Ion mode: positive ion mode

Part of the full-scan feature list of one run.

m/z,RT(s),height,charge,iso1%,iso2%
189.955,152,1.9e1,-,-,-
114.974,153,1.2e1,-,-,-
180.084,153,7.1e0,-,-,-
168.095,153,6.1e0,-,-,-
129.952,153,5.1e0,-,-,-
103.050,154,1.7e1,-,-,-
117.934,154,6.3e0,-,-,-
126.960,154,5.1e0,-,-,-
145.926,155,1.7e1,-,-,-
156.965,155,9.4e0,-,-,-
139.028,155,6.1e0,-,-,-
115.964,156,1.1e1,-,-,-
112.020,156,7.1e0,-,-,-
100.508,157,8.1e0,-,-,-
346.205,159,5.1e0,-,-,-
114.966,159,1.6e1,-,-,-
102.016,159,1.4e1,-,-,-
422.157,160,1.4e1,-,-,-
102.012,160,9.7e0,-,-,-
275.911,160,5.1e0,-,-,-
281.148,161,3.8e1,-,-,-
145.960,161,5.1e0,-,-,-
130.004,161,1.5e1,-,-,-
111.984,161,9.9e0,-,-,-
208.943,161,5.1e0,-,-,-
114.971,162,1.0e1,-,-,-
116.066,162,6.1e0,-,-,-
202.109,163,1.7e1,-,-,-
102.091,163,1.0e1,-,-,-
126.960,163,9.4e0,-,-,-
149.031,163,5.1e0,-,-,-
165.051,164,6.1e0,-,-,-
112.960,164,1.7e1,-,-,-
201.133,164,7.8e0,-,-,-
187.947,164,5.1e0,-,-,-
130.968,165,5.1e1,-,-,-
139.970,165,6.1e0,-,-,-
186.953,166,2.2e1,-,-,-
110.017,167,8.1e0,-,-,-
142.965,167,6.1e0,-,-,-
